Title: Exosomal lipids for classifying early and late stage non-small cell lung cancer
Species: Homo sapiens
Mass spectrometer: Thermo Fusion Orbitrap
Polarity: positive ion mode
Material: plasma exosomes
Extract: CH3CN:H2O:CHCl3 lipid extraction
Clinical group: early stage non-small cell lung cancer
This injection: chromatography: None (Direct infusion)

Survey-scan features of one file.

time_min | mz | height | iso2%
0.70 | 854.584 | 4.9e5 | -
0.70 | 279.093 | 4.9e5 | -
0.70 | 371.147 | 4.1e5 | -
0.70 | 447.347 | 3.1e5 | -
0.70 | 399.251 | 3.0e5 | -
0.70 | 898.610 | 2.7e5 | -
0.70 | 480.335 | 1.8e5 | -
0.70 | 736.521 | 1.5e5 | -
0.70 | 371.316 | 1.4e5 | -
0.70 | 692.458 | 1.4e5 | -
0.70 | 284.295 | 1.1e5 | -
0.70 | 433.331 | 1.1e5 | -
0.79 | 338.342 | 1.5e7 | -
0.79 | 758.569 | 6.8e6 | 22
0.79 | 666.618 | 4.2e6 | -
0.79 | 786.601 | 4.1e6 | -
0.79 | 360.324 | 3.1e6 | -
0.79 | 753.613 | 2.9e6 | -
0.79 | 782.569 | 2.5e6 | -
0.79 | 784.585 | 1.6e6 | -
0.79 | 810.601 | 1.6e6 | -
0.79 | 316.212 | 1.5e6 | -
0.79 | 647.459 | 1.2e6 | 10
0.79 | 369.352 | 1.0e6 | -
0.79 | 874.786 | 1.0e6 | 18
0.79 | 671.574 | 7.8e5 | -
0.79 | 764.574 | 7.2e5 | -
0.79 | 780.551 | 6.0e5 | -
0.79 | 872.770 | 5.5e5 | -
0.79 | 877.805 | 5.0e5 | -
0.79 | 848.770 | 4.9e5 | -
0.79 | 900.801 | 4.3e5 | -
0.79 | 813.684 | 3.0e5 | -
0.79 | 619.743 | 2.4e5 | -
0.79 | 729.591 | 9.2e4 | -
0.88 | 337.235 | 2.3e5 | -
0.88 | 904.831 | 1.3e5 | -
0.88 | 634.427 | 1.1e5 | -
0.88 | 723.139 | 9.1e4 | -
0.88 | 362.330 | 8.0e4 | -
0.88 | 186.149 | 7.8e4 | -
0.97 | 173.449 | 1.7e5 | -
0.97 | 502.586 | 1.3e5 | -
0.97 | 311.314 | 8.6e4 | -
0.97 | 669.629 | 8.5e4 | -
0.97 | 532.025 | 8.4e4 | -
0.97 | 713.422 | 7.7e4 | -
0.97 | 767.007 | 6.4e4 | -
1.06 | 548.504 | 1.8e5 | -
1.06 | 329.243 | 1.2e5 | -
1.06 | 608.473 | 1.1e5 | -
1.06 | 760.822 | 9.6e4 | -
1.06 | 415.254 | 8.9e4 | -
1.06 | 579.381 | 8.9e4 | -
1.06 | 388.342 | 7.0e4 | -
1.06 | 372.105 | 6.6e4 | -
1.06 | 445.288 | 6.5e4 | -
1.06 | 474.291 | 6.5e4 | -
1.06 | 301.205 | 6.4e4 | -
1.15 | 388.254 | 1.2e6 | -
1.15 | 344.228 | 8.9e5 | -
1.15 | 327.201 | 3.4e5 | -
1.15 | 371.228 | 2.5e5 | -
1.15 | 516.302 | 2.4e5 | -
1.15 | 472.275 | 2.1e5 | -
1.15 | 560.328 | 1.8e5 | -
1.15 | 428.249 | 1.5e5 | -
1.15 | 521.336 | 1.1e5 | -
1.15 | 652.500 | 1.1e5 | -
1.15 | 564.447 | 9.4e4 | -
1.15 | 300.290 | 8.6e4 | -
1.24 | 432.280 | 1.0e6 | -
1.24 | 850.786 | 4.0e5 | -
1.24 | 604.354 | 1.7e5 | -
1.24 | 272.258 | 1.1e5 | -
1.24 | 852.801 | 9.2e4 | -
1.24 | 871.758 | 8.1e4 | -
1.24 | 441.413 | 6.5e4 | -
1.24 | 855.741 | 6.3e4 | -
1.24 | 304.248 | 5.6e4 | -
1.33 | 789.619 | 1.3e5 | -
1.33 | 819.727 | 6.2e4 | -
1.42 | 300.202 | 4.0e5 | -
1.42 | 744.590 | 1.1e5 | -
1.42 | 686.418 | 9.4e4 | -
1.51 | 436.870 | 1.2e5 | -
1.51 | 373.098 | 9.3e4 | -
1.51 | 906.826 | 9.0e4 | -
1.51 | 437.186 | 8.5e4 | -
1.51 | 709.136 | 6.1e4 | -
1.60 | 702.864 | 4.0e5 | -
1.60 | 298.178 | 9.0e4 | -
1.69 | 874.786 | 7.2e5 | -
1.69 | 376.298 | 6.4e5 | -
1.69 | 701.410 | 2.3e5 | -
1.69 | 567.892 | 8.2e4 | -
1.69 | 689.563 | 6.9e4 | -
1.69 | 696.607 | 6.7e4 | -
1.69 | 446.888 | 6.1e4 | -
1.78 | 367.376 | 6.1e4 | -
1.78 | 582.863 | 5.5e4 | -
1.78 | 298.274 | 5.2e4 | -
1.87 | 306.300 | 6.3e4 | -
1.87 | 678.453 | 5.8e4 | -
1.87 | 386.238 | 5.3e4 | -
1.87 | 974.813 | 4.8e4 | -
1.96 | 338.342 | 1.2e7 | -
2.05 | 744.554 | 6.2e4 | -
2.14 | 369.199 | 7.6e4 | -
2.14 | 669.180 | 7.5e4 | -
2.14 | 668.870 | 6.2e4 | -
2.14 | 776.807 | 6.2e4 | -
2.14 | 300.895 | 5.5e4 | -
2.14 | 601.193 | 5.3e4 | -
2.14 | 431.917 | 5.1e4 | -
2.32 | 838.838 | 1.5e5 | -
2.32 | 253.180 | 6.6e4 | -
2.32 | 1022.770 | 4.6e4 | -
2.41 | 569.454 | 5.5e4 | -
2.41 | 505.174 | 5.1e4 | -
2.41 | 203.143 | 4.7e4 | -
2.50 | 874.786 | 9.2e5 | -
2.50 | 641.149 | 9.0e4 | -
2.50 | 564.499 | 7.4e4 | -
2.50 | 606.546 | 6.6e4 | -
2.59 | 338.342 | 1.2e7 | -
2.59 | 529.462 | 3.7e5 | -
2.59 | 578.514 | 1.4e5 | -
2.59 | 473.399 | 1.2e5 | -
2.59 | 367.376 | 6.2e4 | -
2.59 | 907.772 | 5.8e4 | -
2.59 | 414.321 | 5.4e4 | -
2.59 | 793.711 | 4.8e4 | -
2.68 | 216.923 | 8.3e4 | -
2.95 | 874.786 | 9.2e5 | -
2.95 | 785.588 | 6.7e5 | -
2.95 | 850.786 | 3.7e5 | -
2.95 | 895.715 | 1.8e5 | -
2.95 | 711.548 | 1.7e5 | -
2.95 | 789.619 | 1.4e5 | -
2.95 | 904.832 | 1.3e5 | -
2.95 | 824.770 | 1.1e5 | -
2.95 | 664.438 | 9.5e4 | -
2.95 | 893.700 | 8.8e4 | -
2.95 | 735.573 | 7.9e4 | -
2.95 | 700.466 | 7.5e4 | -
2.95 | 922.786 | 6.6e4 | -
2.95 | 713.422 | 6.6e4 | -
2.95 | 795.727 | 6.4e4 | -
2.95 | 524.850 | 6.2e4 | -
2.95 | 332.292 | 5.3e4 | -
2.95 | 740.676 | 5.0e4 | -
3.04 | 902.817 | 2.9e5 | -
3.04 | 702.413 | 1.0e5 | -
3.04 | 557.368 | 1.0e5 | -
3.04 | 897.731 | 8.4e4 | -
3.04 | 298.178 | 8.0e4 | -
3.04 | 689.563 | 7.3e4 | -
3.04 | 744.492 | 6.4e4 | -
3.04 | 538.539 | 5.4e4 | -
3.13 | 338.342 | 1.2e7 | -
3.13 | 796.621 | 1.4e5 | -
3.13 | 722.471 | 7.5e4 | -
3.13 | 467.301 | 6.5e4 | -
3.13 | 739.650 | 6.3e4 | -
3.13 | 644.625 | 6.2e4 | -
3.13 | 568.387 | 5.2e4 | -
3.21 | 693.789 | 6.7e4 | -
3.21 | 489.315 | 6.4e4 | -
3.21 | 766.692 | 5.9e4 | -
3.30 | 204.089 | 6.2e4 | -
3.39 | 338.342 | 1.3e7 | -
3.39 | 590.392 | 1.7e5 | -
3.39 | 722.479 | 9.3e4 | -
3.39 | 729.591 | 7.3e4 | -
3.39 | 832.545 | 7.1e4 | -
3.39 | 362.330 | 7.0e4 | -
3.39 | 656.440 | 6.1e4 | -
3.48 | 848.539 | 9.6e4 | -
3.48 | 499.905 | 6.4e4 | -
3.57 | 770.851 | 2.0e5 | -
3.57 | 173.449 | 1.7e5 | -
3.57 | 640.833 | 1.4e5 | -
3.57 | 546.366 | 9.7e4 | -
3.57 | 746.606 | 5.9e4 | -
3.66 | 524.599 | 1.0e5 | -
3.66 | 852.801 | 7.6e4 | -
3.66 | 906.826 | 7.0e4 | -
3.66 | 560.872 | 6.8e4 | -
3.66 | 668.870 | 5.6e4 | -
3.75 | 634.876 | 5.9e5 | -
3.75 | 472.902 | 6.6e4 | -
3.75 | 777.123 | 4.6e4 | -
3.84 | 608.877 | 1.0e5 | -
3.84 | 216.923 | 8.4e4 | -
3.84 | 708.820 | 8.0e4 | -
3.84 | 608.473 | 5.9e4 | -
3.84 | 669.180 | 5.3e4 | -
3.93 | 226.951 | 1.2e6 | -
3.93 | 663.454 | 1.1e6 | -
3.93 | 874.786 | 9.2e5 | -
3.93 | 430.914 | 8.5e5 | -
3.93 | 566.889 | 8.4e5 | -
3.93 | 498.901 | 7.7e5 | -
3.93 | 362.926 | 5.1e5 | -
3.93 | 900.801 | 3.3e5 | -
3.93 | 850.786 | 3.2e5 | -
3.93 | 902.817 | 2.9e5 | -
3.93 | 294.939 | 2.6e5 | -
3.93 | 504.858 | 1.7e5 | -
3.93 | 572.845 | 1.7e5 | -
3.93 | 904.833 | 1.4e5 | -
3.93 | 368.883 | 7.5e4 | -
3.93 | 532.411 | 5.8e4 | -
3.93 | 745.643 | 5.8e4 | -
4.02 | 300.202 | 3.9e5 | -
4.02 | 167.070 | 1.1e5 | -
4.02 | 540.889 | 9.5e4 | -
4.02 | 502.586 | 6.9e4 | -
4.02 | 163.112 | 6.4e4 | -
4.02 | 322.319 | 6.2e4 | -
4.02 | 907.772 | 5.2e4 | -
4.11 | 338.342 | 1.4e7 | -
4.11 | 195.102 | 5.1e6 | -
4.11 | 219.174 | 4.9e6 | -
4.11 | 680.480 | 3.3e6 | -
4.11 | 288.290 | 3.1e6 | -
4.11 | 244.263 | 2.5e6 | -
4.11 | 235.169 | 2.1e6 | -
4.11 | 270.279 | 1.3e6 | -
4.11 | 286.274 | 1.0e6 | -
4.11 | 272.295 | 9.1e5 | -
4.11 | 476.307 | 8.7e5 | -
4.11 | 520.333 | 6.3e5 | -
4.11 | 564.359 | 3.8e5 | -
4.11 | 736.543 | 2.6e5 | -
4.11 | 694.496 | 2.4e5 | -
4.11 | 333.204 | 2.3e5 | -
4.11 | 251.201 | 2.3e5 | -
4.11 | 271.154 | 2.1e5 | -
4.11 | 205.159 | 1.8e5 | -
4.11 | 193.159 | 1.3e5 | -
4.11 | 301.211 | 1.2e5 | -
4.11 | 722.681 | 1.2e5 | -
4.11 | 275.162 | 1.2e5 | -
4.11 | 459.416 | 1.2e5 | -
4.11 | 648.380 | 1.2e5 | -
4.11 | 180.138 | 1.1e5 | -
4.11 | 388.342 | 1.1e5 | -
4.11 | 474.291 | 1.0e5 | -
4.11 | 203.143 | 9.7e4 | -
4.11 | 217.084 | 9.3e4 | -
4.11 | 692.406 | 8.8e4 | -
4.11 | 579.632 | 7.9e4 | -
4.11 | 430.265 | 7.2e4 | -
4.11 | 386.238 | 7.0e4 | -
4.11 | 696.438 | 7.0e4 | -
4.11 | 415.254 | 6.7e4 | -
4.11 | 332.316 | 6.7e4 | -
4.11 | 767.535 | 6.6e4 | -
4.11 | 678.619 | 6.2e4 | -
4.20 | 202.078 | 4.8e6 | -
4.20 | 193.122 | 3.5e6 | -
4.20 | 221.154 | 2.4e6 | -
4.20 | 279.232 | 1.5e6 | -
4.20 | 764.574 | 8.4e5 | 10
4.20 | 249.185 | 7.2e5 | -
4.20 | 369.384 | 6.0e5 | -
4.20 | 203.086 | 5.9e5 | -
4.20 | 277.216 | 5.9e5 | -
4.20 | 255.159 | 5.8e5 | -
4.20 | 209.117 | 5.4e5 | -
4.20 | 750.559 | 4.7e5 | -
4.20 | 283.190 | 4.7e5 | -
4.20 | 411.431 | 4.6e5 | -
4.20 | 179.107 | 3.0e5 | -
4.20 | 239.128 | 3.0e5 | -
4.20 | 299.185 | 2.8e5 | -
4.20 | 225.112 | 2.6e5 | -
4.20 | 265.180 | 2.6e5 | -
4.20 | 778.590 | 2.5e5 | -
4.20 | 792.606 | 2.4e5 | -
4.20 | 331.224 | 2.2e5 | -
4.20 | 241.143 | 2.2e5 | -
4.20 | 311.222 | 2.2e5 | -
4.20 | 237.149 | 2.1e5 | -
4.20 | 304.285 | 2.1e5 | -
4.20 | 251.164 | 2.0e5 | -
4.20 | 692.480 | 2.0e5 | -
4.20 | 267.159 | 1.9e5 | -
4.20 | 267.195 | 1.9e5 | -
4.20 | 191.107 | 1.9e5 | -
4.20 | 253.180 | 1.9e5 | -
4.20 | 281.211 | 1.8e5 | -
4.20 | 236.177 | 1.8e5 | -
4.20 | 223.133 | 1.8e5 | -
4.20 | 269.138 | 1.7e5 | -
4.20 | 313.201 | 1.7e5 | -
4.20 | 303.193 | 1.6e5 | -
4.20 | 269.175 | 1.6e5 | -
4.20 | 209.154 | 1.6e5 | -
4.20 | 285.170 | 1.6e5 | -
4.20 | 207.174 | 1.5e5 | -
4.20 | 233.154 | 1.5e5 | -
4.20 | 297.170 | 1.5e5 | -
4.20 | 309.242 | 1.4e5 | -
4.20 | 295.190 | 1.3e5 | -
4.20 | 535.355 | 1.3e5 | -
4.20 | 417.369 | 1.2e5 | -
4.20 | 349.178 | 1.2e5 | -
4.20 | 295.227 | 1.1e5 | -
4.20 | 207.138 | 1.1e5 | -
4.20 | 237.185 | 1.1e5 | -
4.20 | 225.148 | 8.1e4 | -
4.48 | 202.078 | 6.1e5 | -
4.58 | 1213.062 | 1.1e3 | -
4.58 | 178.078 | 5.5e2 | -
4.58 | 776.360 | 3.0e2 | -
4.58 | 191.086 | 2.9e2 | -
4.58 | 201.082 | 2.7e2 | -
4.67 | 1213.072 | 8.6e2 | -
4.67 | 202.072 | 7.0e2 | -
4.67 | 219.080 | 5.2e2 | -
4.67 | 345.053 | 3.5e2 | -
4.77 | 202.078 | 6.1e5 | -
4.77 | 229.076 | 2.5e2 | -
4.87 | 215.073 | 1.9e3 | -
4.87 | 200.062 | 1.5e3 | -
4.87 | 206.109 | 7.3e2 | -
4.87 | 201.968 | 4.7e2 | -
4.87 | 201.640 | 4.3e2 | -
4.87 | 201.970 | 3.5e2 | -
4.97 | 202.078 | 6.1e5 | -
4.97 | 187.053 | 2.4e2 | -
5.07 | 201.070 | 2.4e3 | 13
5.07 | 1213.035 | 1.1e3 | -
5.07 | 205.092 | 1.1e3 | -
5.07 | 1213.085 | 7.9e2 | -
5.07 | 958.478 | 4.8e2 | -
5.07 | 345.047 | 4.4e2 | -
5.07 | 345.054 | 4.3e2 | -
5.16 | 205.097 | 1.4e3 | -
5.16 | 205.101 | 1.3e3 | -
5.16 | 216.081 | 9.1e2 | -
5.26 | 202.078 | 6.0e5 | -
5.26 | 190.065 | 7.7e2 | -
5.26 | 1170.515 | 2.7e2 | -
5.36 | 202.082 | 4.7e2 | -
5.36 | 199.054 | 2.6e2 | -
5.46 | 202.079 | 2.8e3 | -
5.46 | 202.084 | 5.0e2 | -
5.46 | 190.078 | 2.6e2 | -
5.56 | 214.065 | 9.8e2 | -
5.75 | 353.136 | 1.4e6 | -
5.75 | 590.426 | 1.2e6 | -
5.75 | 634.453 | 1.1e6 | 5
5.75 | 546.400 | 1.1e6 | -
5.75 | 502.374 | 1.0e6 | -
5.75 | 678.479 | 8.8e5 | -
5.75 | 458.348 | 8.0e5 | -
5.75 | 722.505 | 7.0e5 | -
5.75 | 766.531 | 4.1e5 | -
5.75 | 665.272 | 3.7e5 | -
5.75 | 594.494 | 3.6e5 | -
5.75 | 638.520 | 3.4e5 | -
5.75 | 427.378 | 3.2e5 | -
5.75 | 419.316 | 3.1e5 | -
5.75 | 529.462 | 2.9e5 | -
5.75 | 550.468 | 2.9e5 | -
5.75 | 414.321 | 2.8e5 | -
5.75 | 402.228 | 2.5e5 | -
5.75 | 386.186 | 2.4e5 | -
5.75 | 371.147 | 2.4e5 | -
5.75 | 444.405 | 2.3e5 | -
5.75 | 682.547 | 2.3e5 | -
5.75 | 810.558 | 2.2e5 | -
5.75 | 384.217 | 2.2e5 | -
5.75 | 683.283 | 2.0e5 | -
5.75 | 348.181 | 1.8e5 | -
5.75 | 485.204 | 1.1e5 | -
5.75 | 402.181 | 1.1e5 | -
5.75 | 441.298 | 9.6e4 | -
5.75 | 457.219 | 9.4e4 | -
5.75 | 854.584 | 9.1e4 | -
5.75 | 449.360 | 8.6e4 | -
5.75 | 604.442 | 8.1e4 | -
5.75 | 560.416 | 8.0e4 | -
5.75 | 516.390 | 7.4e4 | -
5.75 | 648.468 | 6.9e4 | -
5.75 | 692.495 | 6.8e4 | -
5.75 | 389.113 | 6.7e4 | -
5.75 | 574.395 | 6.2e4 | -
5.75 | 528.499 | 4.9e4 | -
5.84 | 399.251 | 1.7e5 | -
5.84 | 369.110 | 1.6e5 | -
5.84 | 326.378 | 8.5e4 | -
5.84 | 473.399 | 5.7e4 | -
5.84 | 284.295 | 5.3e4 | -
5.84 | 413.266 | 4.2e4 | -
5.84 | 531.199 | 3.5e4 | -
